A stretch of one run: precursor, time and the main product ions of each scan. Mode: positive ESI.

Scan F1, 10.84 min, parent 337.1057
(83.085;110), (85.107;125), (145.021;67), (185.045;122), (188.999;85),
(199.020;88), (291.190;64), (335.155;43), (335.210;70), (337.105;999)

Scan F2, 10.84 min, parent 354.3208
(76.033;140), (77.079;136), (95.011;108), (99.115;99), (107.052;136),
(116.071;90), (125.005;217), (140.989;90), (184.073;999), (185.073;131),
(223.213;118), (231.146;127), (239.206;104), (264.267;723), (264.325;131),
(265.270;104), (312.297;127), (313.297;122), (331.296;434), (342.203;176),
(343.258;190), (343.286;502), (343.781;176), (343.807;235), (344.783;113),
(349.315;95), (352.327;104), (354.318;479)

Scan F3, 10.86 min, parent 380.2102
(131.003;164), (140.983;99), (142.149;77), (153.000;89), (155.016;72),
(157.014;194), (168.039;94), (169.055;152), (174.989;191), (181.054;72),
(185.012;393), (189.005;403), (191.037;75), (199.001;236), (203.020;256),
(205.021;122), (213.044;85), (219.035;75), (245.146;77), (255.092;132),
(269.111;122), (337.172;104), (339.185;529), (340.186;166), (341.182;189),
(357.195;999), (359.179;189), (360.193;89)

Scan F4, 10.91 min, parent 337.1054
(95.083;87), (123.082;137), (123.114;87), (143.009;137), (152.993;114),
(174.988;60), (184.883;74), (185.014;117), (199.020;87), (259.086;77),
(273.144;104), (274.907;63), (296.328;60), (319.286;87), (319.917;74),
(335.134;84), (335.169;77), (337.106;999)

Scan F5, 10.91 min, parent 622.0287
(99.077;58), (117.089;103), (157.120;44), (175.132;62), (177.105;39),
(189.009;41), (204.156;57), (233.173;70), (243.942;39), (245.943;43),
(246.919;46), (254.926;35), (262.197;39), (269.944;53), (289.948;49),
(329.957;64), (331.955;41), (351.965;65), (393.967;52), (457.981;48),
(477.992;49), (513.710;37), (538.020;42), (540.009;215), (553.236;36),
(602.581;41), (619.375;82), (622.031;999)

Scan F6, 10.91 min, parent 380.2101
(142.995;143), (147.964;115), (170.994;216), (171.027;120), (176.984;129),
(177.020;110), (178.017;101), (182.992;101), (185.008;318), (189.007;414),
(190.998;212), (195.044;207), (213.016;147), (217.030;120), (241.046;110),
(241.087;170), (285.116;110), (287.171;120), (335.165;134), (337.162;129),
(338.355;106), (339.186;539), (341.167;124), (357.146;189), (357.192;999),
(358.200;345), (359.191;134), (378.299;129)

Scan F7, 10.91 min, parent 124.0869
(80.049;170), (124.085;999)

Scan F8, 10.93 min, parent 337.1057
(141.999;68), (155.016;53), (180.039;71), (189.009;96), (226.119;78),
(258.882;60), (291.193;139), (308.852;60), (314.144;53), (317.116;50),
(333.321;68), (337.110;999)

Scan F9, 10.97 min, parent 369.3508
(95.087;111), (133.099;61), (135.113;57), (147.124;118), (161.138;186),
(162.139;75), (175.143;158), (212.158;90), (215.155;68), (219.186;82),
(233.226;90), (241.190;72), (243.216;57), (245.229;118), (257.241;129),
(261.266;64), (283.258;100), (292.305;75), (295.302;75), (316.241;122),
(326.290;64), (330.975;100), (346.386;129), (367.095;54), (367.151;143),
(367.209;68), (367.233;86), (369.348;999)

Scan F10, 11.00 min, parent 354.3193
(82.064;85), (85.100;94), (98.983;120), (101.043;162), (111.064;162),
(115.054;107), (117.072;98), (122.059;107), (125.004;102), (135.082;192),
(145.103;90), (147.087;171), (182.031;102), (184.074;905), (233.121;102),
(239.234;307), (256.263;94), (264.272;568), (265.269;184), (313.260;94),
(313.296;175), (331.304;790), (343.788;282), (344.182;205), (344.287;94),
(349.319;90), (350.324;188), (354.317;999)

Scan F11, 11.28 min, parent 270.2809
(268.257;37), (270.278;999)

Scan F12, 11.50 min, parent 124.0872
(115.957;92), (124.087;999)

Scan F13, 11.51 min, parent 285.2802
(81.068;32), (83.082;95), (85.098;76), (89.057;95), (93.069;49),
(97.100;59), (98.103;54), (109.107;86), (116.108;78), (123.103;73),
(125.098;67), (134.095;76), (167.087;76), (192.829;49), (233.901;86),
(242.250;65), (257.154;76), (261.900;67), (263.892;67), (279.907;70),
(285.282;999)

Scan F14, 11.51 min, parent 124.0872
(116.970;87), (124.088;999)

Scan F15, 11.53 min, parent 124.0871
(115.966;103), (124.087;999)

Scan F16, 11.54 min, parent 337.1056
(133.078;44), (156.141;86), (191.879;39), (214.976;58), (231.878;66),
(241.096;47), (242.909;66), (275.187;72), (296.120;66), (298.312;564),
(299.316;50), (335.187;61), (337.103;999)

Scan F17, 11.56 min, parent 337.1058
(105.899;20), (111.116;43), (135.004;33), (185.888;31), (225.032;23),
(225.077;32), (233.151;27), (297.162;19), (298.182;39), (298.270;45),
(298.310;999), (299.311;215), (308.188;29), (335.204;29), (337.103;490)

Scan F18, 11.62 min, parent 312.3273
(95.088;84), (100.109;78), (153.114;59), (253.088;92), (270.275;78),
(271.320;64), (272.289;87), (312.325;999)

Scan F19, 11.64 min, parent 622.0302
(87.042;203), (117.091;126), (119.006;28), (137.106;37), (175.133;45),
(185.123;26), (214.079;29), (218.156;36), (219.205;27), (233.174;27),
(243.973;26), (252.279;27), (264.267;47), (267.942;27), (276.700;27),
(331.268;39), (349.972;41), (393.969;71), (455.990;35), (540.008;43),
(558.015;52), (561.541;34), (602.584;37), (603.603;35), (604.611;26),
(619.361;86), (620.370;62), (622.028;999)

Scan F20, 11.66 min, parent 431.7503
(120.880;376), (140.985;529), (143.000;623), (163.014;470), (166.974;494),
(169.016;635), (174.802;376), (174.992;529), (179.007;635), (181.053;423),
(184.072;999), (186.994;552), (188.035;411), (203.017;552), (204.206;529),
(229.029;353), (231.004;599), (238.024;435), (248.017;400), (249.041;482),
(271.120;435), (273.052;458), (302.998;376), (308.136;376), (382.164;811),
(383.189;705), (406.224;400), (419.247;482)

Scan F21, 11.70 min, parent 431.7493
(86.098;187), (124.919;217), (124.999;318), (155.008;222), (157.015;227),
(163.015;474), (164.988;212), (171.030;328), (182.998;222), (184.017;197),
(184.074;999), (185.008;293), (189.006;298), (191.008;192), (203.023;262),
(215.025;207), (223.017;166), (233.012;227), (239.033;232), (249.049;166),
(275.027;177), (277.069;182), (289.075;282), (290.996;202), (291.037;182),
(315.090;207), (382.163;298), (385.168;217)

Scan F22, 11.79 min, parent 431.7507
(86.096;245), (87.104;166), (109.100;999), (121.131;145), (124.999;250),
(140.987;311), (153.998;166), (163.017;408), (167.000;223), (176.988;280),
(177.021;245), (182.035;149), (184.070;324), (189.003;359), (205.023;184),
(222.998;180), (243.052;232), (339.187;162), (382.168;263), (385.170;359),
(393.359;180), (397.207;162), (411.388;197), (412.226;145), (416.278;153),
(419.241;188), (429.274;171), (429.299;184)

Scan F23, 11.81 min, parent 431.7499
(86.094;165), (109.101;999), (110.103;135), (125.000;128), (127.112;353),
(128.115;95), (130.999;67), (140.986;68), (166.998;77), (171.023;55),
(178.997;61), (184.074;226), (189.005;143), (203.024;79), (209.008;82),
(229.034;106), (231.000;76), (233.085;63), (235.022;55), (239.232;68),
(252.039;91), (253.055;54), (275.067;65), (385.168;179), (393.376;398),
(411.386;238), (429.295;80), (431.751;71)

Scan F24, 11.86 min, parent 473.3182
(97.103;81), (141.974;45), (157.009;36), (172.915;30), (184.061;38),
(223.116;32), (249.024;32), (249.069;668), (250.071;248), (251.076;51),
(256.947;36), (257.048;33), (259.151;36), (281.251;29), (304.773;33),
(305.131;587), (306.133;117), (307.091;32), (361.193;841), (362.197;301),
(363.164;45), (363.197;35), (417.201;30), (417.260;442), (418.209;33),
(418.259;132), (471.331;229), (473.320;999)

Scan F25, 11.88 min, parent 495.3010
(111.115;22), (156.998;26), (161.094;22), (167.989;54), (184.076;47),
(217.025;20), (241.034;22), (253.313;27), (254.972;25), (268.948;28),
(269.293;25), (280.870;21), (309.125;37), (330.114;26), (361.048;24),
(361.997;38), (375.920;29), (428.492;32), (446.241;30), (450.086;21),
(450.203;29), (472.292;36), (475.321;23), (478.337;25), (479.376;25),
(492.299;21), (493.543;27), (495.301;999)

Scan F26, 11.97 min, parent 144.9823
(116.968;110), (117.958;191), (121.967;999), (122.966;141), (130.965;110),
(131.960;85), (133.956;141), (133.974;115), (144.984;914)

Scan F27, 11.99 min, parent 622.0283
(87.038;28), (115.968;31), (159.116;30), (163.093;37), (186.961;43),
(206.140;27), (225.926;54), (244.941;34), (245.934;51), (248.915;66),
(264.274;51), (265.948;51), (267.009;36), (293.180;63), (350.213;29),
(351.961;42), (393.969;56), (436.022;31), (458.759;35), (576.359;28),
(602.295;28), (602.584;31), (618.582;37), (619.264;37), (619.368;101),
(619.509;34), (620.364;45), (622.031;999)

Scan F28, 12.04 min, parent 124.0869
(116.973;126), (124.087;999)

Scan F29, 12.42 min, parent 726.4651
(86.095;11), (125.000;27), (146.982;11), (184.074;934), (233.176;10),
(327.080;11), (439.214;15), (495.267;50), (496.272;17), (523.479;12),
(551.327;25), (552.345;17), (607.392;23), (608.394;11), (663.458;53),
(664.455;39), (685.292;18), (685.435;999), (686.335;13), (686.439;447),
(687.445;91), (688.448;11), (704.440;12), (726.459;18)

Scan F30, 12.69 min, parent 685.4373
(87.026;41), (87.044;28), (99.079;81), (101.095;31), (117.092;118),
(157.125;27), (158.131;42), (179.152;32), (184.075;105), (193.117;38),
(195.152;33), (204.153;27), (224.170;47), (233.175;51), (260.098;28),
(265.269;28), (289.201;30), (291.218;54), (337.214;28), (367.054;29),
(371.201;28), (384.138;30), (495.274;35), (514.273;38), (603.368;33),
(682.552;72), (683.455;62), (685.435;999)

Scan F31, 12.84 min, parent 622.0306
(95.083;34), (168.973;55), (174.980;29), (175.065;37), (204.953;31),
(248.914;33), (252.270;29), (262.237;31), (264.268;93), (331.958;46),
(393.057;36), (419.255;36), (477.987;35), (539.983;64), (573.355;42),
(574.359;34), (581.338;42), (601.427;43), (602.596;132), (603.578;80),
(604.586;51), (606.612;35), (607.624;36), (619.364;407), (619.441;41),
(620.365;90), (620.485;32), (622.031;999)

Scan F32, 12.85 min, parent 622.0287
(93.068;43), (119.079;37), (120.004;45), (248.931;39), (259.170;51),
(262.255;82), (271.935;38), (291.221;39), (333.949;39), (349.228;39),
(350.955;45), (408.764;37), (413.979;66), (477.992;65), (515.320;55),
(540.007;141), (573.362;91), (581.371;47), (598.989;37), (602.591;80),
(603.592;72), (604.629;38), (605.570;51), (606.630;41), (618.507;49),
(619.368;441), (620.375;159), (622.028;999)

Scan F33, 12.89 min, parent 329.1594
(95.085;76), (168.873;80), (174.958;68), (181.101;115), (209.021;72),
(210.190;84), (212.022;56), (234.885;80), (240.268;76), (281.190;92),
(281.898;44), (304.072;103), (310.187;147), (329.159;999)

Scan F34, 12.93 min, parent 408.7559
(81.067;454), (119.084;509), (123.118;545), (130.999;400), (140.984;472),
(141.022;726), (146.988;509), (154.020;436), (163.011;472), (169.004;381),
(184.079;999), (186.982;418), (188.971;454), (189.007;944), (198.997;418),
(203.019;581), (225.997;400), (227.056;854), (243.202;490), (244.065;545),
(281.101;381), (338.167;509), (339.160;527), (341.171;690), (357.191;981),
(398.835;490), (407.169;472), (407.251;472)

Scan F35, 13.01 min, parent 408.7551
(81.069;243), (86.097;708), (125.000;257), (140.985;284), (154.987;208),
(163.016;638), (166.070;312), (171.029;333), (174.990;569), (176.987;298),
(184.073;687), (187.011;222), (189.006;250), (193.011;284), (199.003;250),
(217.960;236), (221.071;208), (237.125;312), (246.098;215), (253.138;264),
(276.152;278), (337.148;749), (337.169;999), (339.199;375), (340.163;305),
(357.201;333), (358.206;222), (399.844;236)

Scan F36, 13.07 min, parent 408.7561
(86.097;537), (125.002;154), (153.991;125), (155.002;168), (157.016;211),
(163.017;254), (165.021;140), (170.994;161), (174.990;383), (176.987;118),
(184.073;687), (185.014;222), (185.072;150), (189.006;512), (191.001;211),
(192.002;150), (199.028;136), (239.059;208), (242.034;115), (251.060;140),
(282.019;122), (335.148;158), (336.154;129), (337.165;999), (338.163;186),
(339.166;229), (357.197;190), (406.371;122)

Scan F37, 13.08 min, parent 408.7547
(86.096;486), (102.080;182), (125.000;243), (131.001;281), (140.986;265),
(155.005;226), (157.016;193), (163.016;430), (167.035;348), (169.013;182),
(174.996;204), (179.005;215), (184.074;397), (185.076;243), (189.005;591),
(190.012;331), (199.000;210), (203.040;226), (217.043;237), (240.102;315),
(264.274;304), (337.173;999), (338.173;226), (339.122;182), (339.165;960),
(340.167;337), (357.188;353), (398.223;193)

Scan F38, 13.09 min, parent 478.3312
(135.118;345), (142.977;226), (155.014;357), (163.017;202), (184.067;345),
(187.155;166), (203.135;321), (220.976;285), (230.955;155), (239.241;190),
(254.910;274), (256.284;274), (257.044;226), (284.295;309), (285.295;285),
(285.963;226), (291.107;131), (358.725;226), (423.168;333), (475.293;285),
(475.472;250), (476.384;297), (476.412;452), (478.327;999)

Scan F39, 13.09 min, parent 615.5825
(75.042;32), (146.980;65), (233.182;93), (265.271;51), (282.297;65),
(322.225;77), (331.215;41), (365.103;37), (418.817;41), (428.302;24),
(478.335;53), (480.506;28), (482.238;28), (497.140;32), (517.802;49),
(569.378;32), (572.037;35), (574.566;43), (590.141;37), (612.390;45),
(612.617;35), (612.913;43), (613.484;59), (613.606;30), (615.581;999)

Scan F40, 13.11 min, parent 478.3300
(95.045;187), (95.087;333), (127.146;177), (134.955;187), (154.993;208),
(161.121;343), (279.963;281), (309.882;166), (334.979;156), (335.972;281),
(342.955;114), (359.989;239), (368.142;281), (393.951;208), (397.942;302),
(421.280;219), (475.404;375), (476.297;229), (476.429;177), (478.327;999)

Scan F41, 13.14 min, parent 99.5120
(88.004;420), (97.009;999), (98.004;158)

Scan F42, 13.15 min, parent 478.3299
(124.991;137), (163.017;440), (183.009;114), (184.072;320), (192.919;120),
(240.123;137), (240.241;126), (244.011;120), (244.067;120), (256.296;126),
(257.274;137), (265.033;137), (268.265;200), (299.245;137), (329.712;114),
(346.132;108), (353.679;171), (361.270;108), (379.014;200), (409.780;126),
(416.417;154), (430.100;211), (431.770;154), (435.279;154), (475.299;211),
(475.824;131), (476.385;120), (478.330;999)

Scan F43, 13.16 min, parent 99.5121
(78.999;189), (88.004;202), (89.000;144), (97.008;999)

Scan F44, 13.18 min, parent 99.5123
(88.003;999), (93.944;283), (97.002;471), (98.005;226)

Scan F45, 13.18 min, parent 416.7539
(97.078;449), (125.001;333), (150.049;405), (154.990;999), (165.015;405),
(184.074;941), (185.077;608), (190.037;405), (197.050;405), (217.037;391),
(218.120;507), (256.019;550), (269.093;348), (297.247;376), (311.153;290),
(328.172;290), (329.171;333), (331.217;376), (339.221;434), (350.203;405),
(351.170;478), (354.183;290), (362.177;290), (367.193;550), (369.202;420),
(395.252;391), (413.260;521), (414.229;391)

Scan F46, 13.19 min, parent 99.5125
(97.009;999), (99.512;259)

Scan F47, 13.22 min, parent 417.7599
(75.041;285), (86.094;296), (125.000;296), (148.992;377), (154.988;296),
(163.015;306), (165.111;285), (176.984;265), (187.008;285), (209.091;336),
(240.093;275), (267.076;275), (276.092;296), (306.110;326), (311.147;285),
(331.162;316), (334.178;275), (337.172;316), (346.190;449), (347.201;398),
(349.190;999), (395.009;275), (395.253;285), (397.255;275), (400.275;387),
(408.775;489), (408.790;591), (409.784;530)

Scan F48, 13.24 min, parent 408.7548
(86.096;407), (125.000;357), (140.984;120), (157.016;106), (163.015;370),
(174.991;275), (181.051;112), (183.033;111), (184.074;485), (189.006;285),
(198.999;186), (200.999;112), (203.019;120), (205.019;101), (239.058;122),
(334.173;264), (335.172;128), (336.185;118), (337.169;999), (338.168;140),
(339.166;543), (340.185;105), (341.179;118), (346.196;134), (354.195;315),
(357.197;168), (367.199;124), (408.752;370)

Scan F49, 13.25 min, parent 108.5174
(87.006;46), (88.005;309), (96.017;113), (97.014;183), (98.012;999),
(99.003;106), (100.014;86), (106.987;50), (107.016;372)

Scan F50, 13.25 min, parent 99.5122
(74.934;54), (79.000;219), (88.004;517), (88.868;152), (89.002;230),
(94.940;108), (97.010;999), (98.008;78)

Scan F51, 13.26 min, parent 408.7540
(86.095;379), (125.000;163), (154.997;79), (163.017;334), (171.031;82),
(174.992;177), (181.029;203), (184.074;432), (184.988;112), (185.011;138),
(189.005;292), (199.003;129), (199.026;103), (203.021;80), (239.057;92),
(241.046;84), (258.004;80), (331.218;80), (334.169;336), (337.167;999),
(338.171;385), (339.166;299), (340.164;81), (352.183;106), (354.195;241),
(355.201;119), (357.194;101), (408.752;148)

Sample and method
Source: Mus musculus
Acquired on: maXis
Preparation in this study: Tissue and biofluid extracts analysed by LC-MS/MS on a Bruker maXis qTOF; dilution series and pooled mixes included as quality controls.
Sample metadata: treatment: poly I:C, Streptococcus; material: fetal liver
Title: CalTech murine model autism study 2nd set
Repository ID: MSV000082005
